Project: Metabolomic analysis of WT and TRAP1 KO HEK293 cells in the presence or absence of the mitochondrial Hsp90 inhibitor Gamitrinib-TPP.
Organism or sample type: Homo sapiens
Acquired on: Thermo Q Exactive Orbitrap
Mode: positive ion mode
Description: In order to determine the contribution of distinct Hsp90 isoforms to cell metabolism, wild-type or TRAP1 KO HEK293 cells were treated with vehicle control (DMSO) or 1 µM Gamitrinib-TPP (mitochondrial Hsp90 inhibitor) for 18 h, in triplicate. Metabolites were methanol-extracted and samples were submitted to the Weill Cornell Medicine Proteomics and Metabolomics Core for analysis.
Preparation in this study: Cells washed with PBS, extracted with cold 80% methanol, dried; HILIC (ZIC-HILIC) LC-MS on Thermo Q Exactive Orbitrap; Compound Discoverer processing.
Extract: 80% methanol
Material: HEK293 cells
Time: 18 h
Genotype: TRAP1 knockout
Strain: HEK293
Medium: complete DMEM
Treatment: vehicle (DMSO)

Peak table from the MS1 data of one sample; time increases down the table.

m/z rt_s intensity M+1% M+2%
175.134 1010 2.9e4 - -
177.126 1010 2.2e4 - -
175.109 1011 6.9e4 - -
131.162 1011 4.9e4 - -
339.041 1011 2.1e4 - -
175.101 1011 2.1e4 - -
187.180 1011 1.8e4 - -
159.113 1012 3.3e4 - -
156.102 1012 3.0e4 - -
172.153 1012 2.3e4 - -
153.066 1012 2.1e4 - -
157.109 1012 1.9e4 - -
129.054 1012 1.7e4 - -
169.086 1012 1.4e4 - -
175.111 1014 1.8e5 - -
173.104 1014 3.2e4 - -
392.288 1014 3.1e4 - -
175.103 1014 2.6e4 - -
213.075 1014 2.2e4 - -
129.113 1014 2.1e4 - -
395.037 1014 1.6e4 - -
158.092 1015 2.3e5 - -
177.123 1015 9.7e4 - -
130.123 1015 2.5e4 - -
259.075 1015 1.7e4 - -
146.092 1015 1.7e4 - -
418.862 1015 1.7e4 - -
186.912 1015 1.7e4 - -
178.986 1015 1.6e4 - -
391.053 1015 1.5e4 - -
219.083 1016 1.3e5 - -
175.144 1016 1.7e4 - -
149.023 1016 1.5e4 - -
295.078 1017 7.8e4 - -
152.082 1017 2.4e4 - -
164.143 1017 2.0e4 - -
317.060 1019 6.8e4 - -
128.082 1019 2.0e4 - -
373.055 1019 1.8e4 - -
235.057 1019 1.6e4 - -
224.951 1019 1.5e4 - -
143.118 1019 1.4e4 - -
70.065 1020 4.7e4 - -
253.096 1020 2.3e4 - -
214.984 1020 1.6e4 - -
426.847 1020 1.5e4 - -
337.934 1020 1.4e4 - -
134.060 1020 1.4e4 - -
108.081 1021 6.0e4 - -
179.090 1021 2.2e4 - -
355.086 1021 2.2e4 - -
100.051 1021 1.8e4 - -
159.096 1021 1.7e4 - -
174.160 1021 1.6e4 - -
80.948 1021 1.5e4 - -
127.098 1023 9.5e4 - -
175.131 1023 4.1e4 - -
159.065 1023 2.0e4 - -
129.113 1024 2.0e4 - -
131.101 1024 2.0e4 - -
175.138 1024 1.5e4 - -
220.925 1025 1.8e5 - -
245.926 1027 1.4e4 - -
175.135 1028 2.6e4 - -
175.097 1028 1.6e4 - -
174.088 1029 2.4e4 - -
426.847 1029 1.5e4 - -
112.087 1031 4.3e4 - -
115.075 1032 1.6e4 - -
129.127 1033 1.4e4 - -
124.938 1034 1.9e4 - -
103.087 1041 1.6e5 - -
189.135 1042 2.0e5 8 -
422.036 1042 1.4e4 - -
382.014 1044 3.8e4 - -
194.045 1044 2.8e4 - -
527.999 1044 1.6e4 - -
258.061 1044 1.5e4 - -
114.095 1044 1.5e4 - -
360.033 1045 1.4e5 - -
304.066 1045 9.1e4 - -
581.974 1045 1.8e4 - -
464.018 1046 7.8e4 - -
665.128 1046 4.5e4 23 -
339.103 1046 2.9e4 - -
486.001 1046 2.9e4 - -
687.110 1046 2.2e4 - -
286.056 1046 2.1e4 - -
403.997 1046 1.9e4 - -
464.004 1046 1.5e4 - -
388.023 1048 7.7e4 16 -
276.071 1048 3.1e4 - -
549.981 1048 2.3e4 - -
410.005 1048 2.3e4 - -
212.055 1048 2.1e4 - -
541.996 1048 2.0e4 - -
162.907 1049 1.5e4 - -
361.036 1049 1.5e4 - -
406.056 1049 1.4e4 - -
109.076 1050 2.3e4 - -
203.934 1050 1.8e4 - -
162.076 1053 1.7e4 - -
246.922 1059 4.8e4 - -
153.066 1059 1.7e4 - -
341.919 1061 1.5e4 - -
259.961 1063 1.8e4 - -
396.921 1065 1.4e4 - -
222.112 1066 1.4e4 - -
183.062 1067 2.5e4 - -
153.066 1067 1.4e4 - -
224.128 1069 1.4e4 - -
261.952 1073 4.8e4 - -
287.948 1073 2.4e4 - -
150.128 1073 1.4e4 - -
275.258 1074 1.5e4 - -
139.087 1075 3.4e4 - -
393.298 1077 4.9e4 - -
346.881 1077 2.5e4 - -
242.907 1078 4.7e4 - -
236.899 1078 3.4e4 - -
320.218 1078 2.2e4 - -
402.875 1079 2.9e4 - -
247.004 1081 1.4e4 - -
141.091 1082 2.0e4 - -
204.923 1083 2.3e4 - -
353.926 1083 1.4e4 - -
151.087 1084 2.6e4 - -
169.097 1088 1.6e4 - -
262.982 1088 1.5e4 - -
298.903 1090 4.1e4 - -
152.107 1090 1.5e4 - -
324.899 1091 2.4e4 - -
206.028 1092 1.5e4 - -
171.101 1095 1.6e4 - -
368.906 1096 1.7e4 - -
222.005 1098 3.3e4 - -
153.066 1098 1.8e4 - -
424.858 1099 3.2e4 - -
193.095 1100 1.5e4 - -
146.019 1103 3.8e4 - -
370.982 1104 3.4e4 - -
532.847 1104 2.0e4 - -
405.200 1104 1.5e4 - -
234.077 1106 8.5e4 - -
442.870 1106 1.4e4 - -
154.086 1107 2.4e4 - -
144.928 1108 8.7e4 - -
390.348 1108 1.8e4 - -
114.095 1108 1.4e4 - -
146.081 1111 3.5e4 - -
444.894 1111 1.6e4 - -
157.122 1111 1.4e4 - -
264.011 1112 6.1e4 - -
320.884 1112 2.4e4 - -
293.989 1114 7.0e4 - -
414.877 1114 3.1e4 - -
456.858 1114 2.7e4 - -
468.854 1114 2.1e4 - -
389.977 1114 2.1e4 - -
367.911 1114 1.7e4 - -
316.955 1115 2.6e4 - -
335.945 1115 2.3e4 - -
78.956 1115 1.8e4 - -
157.086 1115 1.5e4 - -
250.051 1116 1.7e4 - -
162.034 1118 5.0e4 - -
355.944 1118 1.9e4 - -
313.934 1118 1.9e4 - -
224.951 1118 1.5e4 - -
432.888 1119 5.2e4 - -
331.944 1119 3.1e4 - -
246.933 1119 2.8e4 - -
187.037 1119 1.9e4 - -
380.894 1120 1.9e4 - -
275.978 1122 8.0e4 - -
427.932 1122 2.3e4 - -
311.015 1122 1.5e4 - -
185.050 1123 1.5e4 - -
346.982 1124 7.4e4 - -
76.076 1124 2.0e4 - -
107.070 1124 1.6e4 - -
400.887 1125 4.4e4 - -
216.012 1125 4.3e4 - -
186.034 1127 2.3e5 - -
240.011 1127 8.4e4 - -
311.945 1127 2.3e4 - -
180.159 1128 6.8e4 - -
281.968 1128 2.1e4 - -
299.978 1128 2.0e4 - -
149.071 1128 2.0e4 - -
276.962 1128 2.0e4 - -
334.961 1128 1.8e4 - -
352.971 1129 3.4e4 - -
476.852 1129 2.9e4 - -
239.027 1129 2.3e4 - -
315.971 1129 2.2e4 - -
114.087 1129 1.6e4 - -
116.143 1129 1.6e4 - -
454.869 1131 7.8e4 - -
186.995 1131 3.9e4 - -
244.933 1131 2.1e4 - -
377.925 1131 2.0e4 - -
447.925 1131 2.0e4 - -
430.899 1131 1.9e4 - -
636.821 1131 1.4e4 - -
322.910 1132 1.2e5 - -
121.086 1132 2.0e4 - -
203.061 1133 1.1e5 - -
104.992 1133 9.5e4 - -
204.045 1133 7.7e4 - -
135.102 1133 4.0e4 - -
453.880 1133 3.1e4 - -
407.933 1133 1.5e4 - -
351.937 1135 9.9e4 18 -
375.937 1135 6.3e4 - -
262.888 1135 1.8e4 - -
240.995 1135 1.7e4 - -
222.001 1136 6.9e4 - -
258.022 1136 4.4e4 - -
374.903 1136 4.4e4 - -
261.121 1136 3.5e4 - -
418.893 1136 2.6e4 - -
304.899 1136 2.1e4 - -
452.881 1137 1.5e5 - -
198.001 1137 6.3e4 - -
257.933 1137 6.3e4 - -
298.944 1137 6.2e4 - -
278.903 1137 4.4e4 - -
339.971 1137 4.3e4 - -
245.071 1137 3.4e4 - -
536.862 1137 2.8e4 - -
274.994 1137 2.3e4 - -
324.907 1137 1.6e4 - -
165.051 1243 1.6e5 5 15
140.002 1243 1.5e5 3 -
158.013 1243 1.1e5 6 -
107.967 1243 8.1e4 - -
186.995 1243 7.0e4 - -
199.039 1243 6.1e4 10 -
142.035 1243 5.9e4 14 23
222.005 1243 5.4e4 - -
262.982 1243 5.0e4 - -
183.062 1243 4.5e4 - -
180.978 1243 4.5e4 - -
241.050 1243 4.1e4 - -
218.034 1243 3.5e4 - -
222.055 1243 3.3e4 7 22
198.989 1243 3.2e4 - -
200.023 1243 3.1e4 - -
206.027 1243 2.8e4 - -
192.944 1243 2.7e4 - -
225.072 1243 2.7e4 - -
176.023 1243 2.7e4 - -
202.056 1243 2.5e4 - -
247.094 1243 2.4e4 - -
247.004 1243 2.2e4 - -
140.068 1243 2.2e4 - -
160.046 1243 2.2e4 - -
146.165 1243 2.1e4 - -
184.046 1243 1.9e4 - -
225.030 1243 1.8e4 - -
206.077 1243 1.8e4 - -
166.051 1243 1.8e4 - -
184.003 1243 1.7e4 - -
177.007 1243 1.6e4 - -
277.922 1243 1.6e4 - -
181.028 1245 1.8e5 - -
142.948 1245 1.7e5 - -
212.095 1245 1.4e5 7 5
118.086 1245 1.3e5 5 -
114.073 1245 1.2e5 3 9
98.071 1245 1.1e5 4 -
164.930 1245 6.8e4 - -
147.076 1245 6.3e4 - -
171.113 1245 5.3e4 8 -
269.976 1245 4.2e4 - -
199.001 1245 3.8e4 - -
227.926 1245 3.4e4 - -
123.079 1245 3.3e4 - -
104.071 1245 3.3e4 - -
274.932 1245 3.0e4 - -
234.077 1245 2.9e4 11 -
111.092 1245 2.8e4 - -
128.954 1245 2.7e4 - -
112.051 1245 2.6e4 - -
139.123 1245 2.0e4 - -
125.071 1245 1.9e4 - -
218.984 1245 1.8e4 - -
132.077 1245 1.7e4 - -
194.118 1245 1.7e4 - -
156.990 1245 1.7e4 - -
101.096 1246 5.7e4 5 -
74.096 1246 3.7e4 - -
102.055 1247 1.3e5 3 -
84.081 1247 1.1e5 7 3
297.082 1247 7.3e4 - -
223.064 1247 5.9e4 3 10
145.097 1247 4.8e4 7 -
85.076 1247 4.7e4 - -
83.060 1247 4.1e4 - -
81.045 1247 3.9e4 - -
129.127 1247 3.2e4 12 -
87.080 1247 3.1e4 - -
179.093 1247 2.8e4 6 -
178.109 1247 2.4e4 - -
71.086 1247 2.3e4 - -
98.096 1247 2.1e4 - -
161.082 1247 2.0e4 - -
100.063 1247 1.9e4 - -
173.006 1247 1.8e4 - -
137.082 1247 1.8e4 - -
90.073 1247 1.7e4 - -
118.050 1247 1.6e4 - -
240.925 1247 1.5e4 - -
168.050 1247 1.5e4 - -
149.082 1247 1.5e4 - -
84.044 1247 1.5e4 - -
158.922 1247 1.5e4 - -
151.024 1247 1.5e4 - -
99.055 1247 1.4e4 - -
114.091 1249 1.3e5 6 -
87.092 1249 2.6e4 - -
140.032 1249 2.1e4 - -
128.118 1249 1.6e4 - -
133.061 1249 1.6e4 - -
347.954 1250 2.5e4 20 -
352.909 1250 1.4e4 - -
425.931 1250 1.4e4 - -
71.086 1253 1.7e4 - -
327.008 1256 3.4e4 - -
329.005 1256 2.8e4 - -
298.274 1256 1.9e4 - -
388.342 1257 1.2e5 25 -
130.050 1257 1.0e5 - -
175.119 1257 7.9e4 - -
140.002 1257 6.0e4 - -
184.073 1257 5.3e4 - -
158.013 1257 5.3e4 - -
156.077 1257 5.0e4 - -
130.159 1257 4.8e4 - -
164.930 1257 4.5e4 - -
148.060 1257 4.0e4 - -
128.954 1257 3.7e4 - -
262.907 1257 3.3e4 - -
247.094 1257 3.0e4 - -
147.113 1257 2.6e4 - -
142.035 1257 2.5e4 - -
184.181 1257 1.9e4 - -
318.939 1257 1.7e4 - -
130.086 1257 1.6e4 - -
220.925 1257 1.4e4 - -
114.073 1260 7.9e4 - -
102.055 1260 7.4e4 - -
123.079 1260 3.4e4 - -
85.076 1260 2.8e4 - -
140.002 1262 3.3e4 - -
99.079 1262 2.1e4 - -
128.954 1264 1.6e4 - -
98.071 1267 6.8e4 - -
71.086 1267 1.9e4 - -
102.055 1269 4.8e4 - -
87.092 1269 3.2e4 - -
142.948 1276 1.6e5 - -
128.118 1276 2.4e4 - -
114.091 1278 1.5e5 - -
140.002 1278 2.2e4 - -
327.008 1278 1.9e4 - -
90.073 1284 1.6e5 - -
223.075 1284 1.6e4 - -
165.051 1287 2.9e4 - -
179.142 1288 1.4e5 - -
211.131 1288 1.2e5 - -
111.055 1288 5.5e4 - -
124.069 1288 5.0e4 - -
248.059 1290 1.6e5 - -
97.040 1290 1.6e5 - -
149.094 1290 1.4e5 - -
141.102 1290 1.3e5 - -
100.059 1290 1.1e5 - -
212.095 1290 1.0e5 - -
72.044 1290 1.0e5 - -
86.096 1290 9.9e4 - -
79.029 1290 5.6e4 - -
204.124 1290 5.1e4 - -
176.962 1290 4.6e4 - -
250.038 1290 4.2e4 - -
95.024 1290 4.2e4 - -
129.066 1291 2.4e5 - -
225.043 1291 2.3e5 - -
152.082 1291 2.3e5 - -
115.050 1291 2.2e5 - -
160.108 1291 2.2e5 - -
132.113 1291 2.1e5 - -
109.076 1291 2.1e5 - -
181.108 1291 2.0e5 - -
114.055 1291 2.0e5 - -
130.061 1291 2.0e5 - -
166.097 1291 1.9e5 - -
165.077 1291 1.9e5 - -
154.134 1291 1.7e5 - -
